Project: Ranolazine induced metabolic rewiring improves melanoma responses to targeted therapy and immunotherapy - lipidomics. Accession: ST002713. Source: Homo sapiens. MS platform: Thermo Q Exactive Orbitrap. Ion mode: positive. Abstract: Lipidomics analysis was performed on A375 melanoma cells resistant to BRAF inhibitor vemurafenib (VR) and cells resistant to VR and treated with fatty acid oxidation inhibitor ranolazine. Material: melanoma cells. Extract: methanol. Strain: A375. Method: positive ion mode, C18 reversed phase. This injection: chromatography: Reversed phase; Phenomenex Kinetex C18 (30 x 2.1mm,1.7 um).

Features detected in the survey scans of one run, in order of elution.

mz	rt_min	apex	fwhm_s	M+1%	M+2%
255.1594	3.75	1.2e5	105	-	-
752.7287	3.77	2.3e5	4	62	-
778.7424	3.77	1.7e5	5	-	-
271.1543	3.77	1.1e5	96	-	-
299.2586	3.77	6.4e4	68	-	-
207.1020	3.77	5.3e4	68	-	-
354.2125	3.77	4.3e4	29	-	-
460.2545	3.77	4.3e4	61	-	-
399.2017	3.77	4.2e4	57	-	-
431.2435	3.77	4.0e4	33	-	-
292.1758	3.79	8.8e4	92	-	-
131.0706	3.79	5.7e4	66	-	-
179.1433	3.79	4.9e4	66	-	-
681.4842	3.79	4.0e4	57	-	-
367.2487	3.79	4.0e4	38	-	-
265.2167	3.79	3.8e4	34	-	-
344.2435	3.79	3.8e4	9	-	-
153.0912	3.81	2.2e5	115	-	-
171.1018	3.81	2.1e5	109	-	-
256.2638	3.81	1.9e5	96	-	-
139.1119	3.81	1.3e5	116	-	-
239.1281	3.81	1.2e5	106	-	-
251.1281	3.81	1.0e5	95	-	-
260.1497	3.81	9.0e4	90	-	-
320.2072	3.81	7.4e4	92	-	-
306.1552	3.81	7.1e4	66	-	-
316.1760	3.81	6.0e4	66	-	-
352.1970	3.81	5.5e4	64	-	-
273.1336	3.81	5.5e4	66	-	-
324.2020	3.81	5.1e4	61	-	-
154.0865	3.81	4.9e4	65	-	-
153.1277	3.81	4.8e4	64	-	-
330.1915	3.81	4.6e4	61	-	-
143.0705	3.81	4.0e4	60	-	-
213.1853	3.81	3.4e4	8	-	-
149.0600	3.81	3.2e4	20	-	-
290.1602	3.83	2.5e5	100	-	-
304.1759	3.83	1.1e5	102	-	-
297.1701	3.83	1.0e5	93	-	-
155.0705	3.83	8.0e4	92	-	-
355.1757	3.83	5.8e4	68	-	-
478.2659	3.83	5.0e4	61	-	-
353.2328	3.83	4.6e4	63	-	-
302.1603	3.83	4.6e4	64	-	-
263.1645	3.83	4.4e4	60	-	-
381.3369	3.83	4.4e4	57	-	-
248.1496	3.83	4.4e4	64	-	-
454.2656	3.83	4.2e4	25	-	-
413.2174	3.83	4.2e4	63	-	-
170.0895	3.83	4.1e4	64	-	-
444.3325	3.83	4.0e4	57	-	-
458.2747	3.83	3.8e4	56	-	-
534.3283	3.83	3.8e4	9	-	-
321.1702	3.83	3.6e4	7	-	-
306.1915	3.85	4.2e4	61	-	-
267.2322	3.85	3.4e4	21	-	-
472.2918	3.88	3.5e4	14	-	-
576.3754	3.88	3.1e4	27	-	-
560.3807	3.92	4.8e4	59	-	-
298.1654	3.92	4.1e4	59	-	-
173.0964	3.92	4.0e4	25	-	-
562.3958	3.92	3.1e4	7	-	-
416.2273	3.94	4.4e4	59	-	-
562.3241	3.94	3.9e4	9	-	-
548.3443	3.94	3.8e4	23	-	-
365.1964	3.94	3.5e4	37	-	-
422.2394	3.96	4.9e4	61	-	-
448.2703	3.96	3.6e4	27	-	-
544.3856	3.96	3.5e4	9	-	-
257.2671	3.96	3.0e4	21	-	-
518.3698	3.99	3.9e4	48	-	-
520.3131	4.01	3.2e4	22	-	-
358.2590	4.01	3.0e4	8	-	-
311.1492	4.03	4.5e4	66	-	-
326.1967	4.03	3.6e4	10	-	-
548.3803	4.03	3.4e4	21	-	-
279.1957	4.03	3.4e4	40	-	-
241.2223	4.03	3.3e4	16	-	-
278.1758	4.03	2.8e4	12	-	-
239.2251	4.05	1.1e5	71	-	-
252.2283	4.05	5.4e4	55	-	-
388.1964	4.05	4.3e4	60	-	-
530.3697	4.05	4.1e4	57	-	-
406.2805	4.05	3.6e4	21	-	-
439.2686	4.05	3.2e4	7	-	-
400.2324	4.05	3.0e4	17	-	-
227.2066	4.07	8.5e4	55	-	-
436.2339	4.07	4.3e4	57	-	-
506.3336	4.07	4.2e4	29	-	-
518.2973	4.07	3.0e4	20	-	-
132.1428	4.09	5.5e4	30	-	-
532.3126	4.09	4.2e4	57	-	-
530.3342	4.09	3.5e4	53	-	-
131.1627	4.14	1.3e5	109	-	-
558.3649	4.14	3.7e4	20	-	-
225.2095	4.16	2.7e5	59	-	-
211.1939	4.16	2.3e5	60	-	-
238.2127	4.16	5.0e4	51	-	-
195.1232	4.16	3.5e4	25	-	-
274.2745	4.16	3.2e4	22	-	-
427.2332	4.16	2.8e4	8	-	-
197.0813	4.16	2.8e4	9	-	-
213.1909	4.20	7.6e4	57	-	-
452.2503	4.20	4.0e4	60	-	-
534.3284	4.20	3.8e4	46	-	-
550.3234	4.20	3.4e4	21	-	-
500.3587	4.20	3.3e4	13	-	-
534.3651	4.20	3.2e4	17	-	-
419.2434	4.22	1.0e5	93	-	-
366.2129	4.22	4.2e4	63	-	-
332.3316	4.22	4.0e4	16	-	-
455.2637	4.22	3.8e4	9	-	-
562.3957	4.22	3.4e4	29	-	-
387.2019	4.29	3.4e4	56	-	-
369.3521	4.31	2.4e5	7	30	-
746.6058	4.31	5.6e4	5	-	-
784.5862	4.31	5.2e4	5	-	-
789.6205	4.31	5.1e4	9	-	-
285.1336	4.31	4.8e4	70	-	-
316.2124	4.31	3.2e4	10	-	-
372.2746	4.31	3.0e4	16	-	-
763.6039	4.33	4.1e4	5	-	-
259.1180	4.33	3.8e4	59	-	-
314.1602	4.33	3.1e4	30	-	-
562.3596	4.35	3.3e4	35	-	-
156.1386	4.35	3.1e4	22	-	-
189.1277	4.38	4.2e4	63	-	-
372.2014	4.38	3.6e4	43	-	-
210.0844	4.38	3.3e4	26	-	-
216.1235	4.40	4.4e4	65	-	-
303.1807	4.40	3.1e4	34	-	-
157.1226	4.40	3.0e4	14	-	-
340.1969	4.42	3.3e4	17	-	-
446.2389	4.44	4.9e4	63	-	-
428.2498	4.44	3.7e4	48	-	-
548.3439	4.44	3.4e4	17	-	-
181.1337	4.44	3.4e4	34	-	-
175.1484	4.44	3.3e4	13	-	-
246.1704	4.44	3.2e4	10	-	-
484.2702	4.46	2.4e5	84	39	-
504.2810	4.46	4.7e4	65	-	-
516.3176	4.46	4.5e4	60	-	-
233.1540	4.46	4.4e4	63	-	-
313.1801	4.46	4.0e4	59	-	-
781.5724	4.46	3.9e4	22	-	-
173.0964	4.46	3.6e4	25	-	-
326.1965	4.46	3.4e4	14	-	-
502.3744	4.46	3.4e4	16	-	-
576.3751	4.46	3.4e4	20	-	-
520.2763	4.46	3.4e4	20	-	-
356.2067	4.46	3.3e4	20	-	-
357.2278	4.46	3.2e4	25	-	-
520.3129	4.46	3.2e4	13	-	-
404.1919	4.46	3.1e4	9	-	-
436.2698	4.49	2.7e5	88	-	-
346.1863	4.49	6.0e4	68	-	-
462.2341	4.49	3.9e4	23	-	-
455.2637	4.49	3.9e4	17	-	-
193.0863	4.49	3.7e4	59	-	-
500.3586	4.49	3.3e4	10	-	-
494.2973	4.49	3.2e4	8	-	-
277.1436	4.49	3.1e4	12	-	-
502.3018	4.49	3.0e4	17	-	-
350.1813	4.51	3.9e4	52	-	-
444.2587	4.51	3.5e4	25	-	-
548.3801	4.51	3.3e4	10	-	-
338.2173	4.51	3.0e4	22	-	-
373.2228	4.53	3.0e4	13	-	-
354.2121	4.55	3.6e4	25	-	-
291.1957	4.55	3.0e4	22	-	-
271.0509	4.55	2.9e4	7	-	-
546.3298	4.57	3.5e4	27	-	-
437.2735	4.59	9.0e4	83	-	-
337.2015	4.59	4.9e4	64	-	-
379.2131	4.59	4.3e4	38	-	-
398.2391	4.59	4.1e4	60	-	-
228.1235	4.59	3.6e4	70	-	-
400.2321	4.59	3.0e4	12	-	-
267.2321	4.59	2.9e4	8	-	-
225.1852	4.59	2.9e4	22	-	-
544.3852	4.62	3.6e4	23	-	-
414.2851	4.62	3.5e4	27	-	-
198.1128	4.62	3.5e4	17	-	-
348.2022	4.64	1.2e5	99	-	-
320.1709	4.64	6.8e4	65	-	-
318.1552	4.64	4.0e4	55	-	-
284.1497	4.64	3.9e4	64	-	-
411.2382	4.64	3.6e4	43	-	-
402.2120	4.64	3.5e4	50	-	-
385.1864	4.64	3.0e4	12	-	-
331.1757	4.66	5.3e4	64	-	-
125.0964	4.66	3.4e4	27	-	-
290.0819	4.68	6.3e4	59	-	-
127.1233	4.68	4.0e4	65	-	-
274.1289	4.68	3.3e4	16	-	-
450.3069	4.68	3.3e4	9	-	-
246.1340	4.68	2.9e4	14	-	-
241.1437	4.70	1.1e5	101	-	-
247.0510	4.70	1.1e5	77	-	-
135.0807	4.70	1.0e5	91	-	-
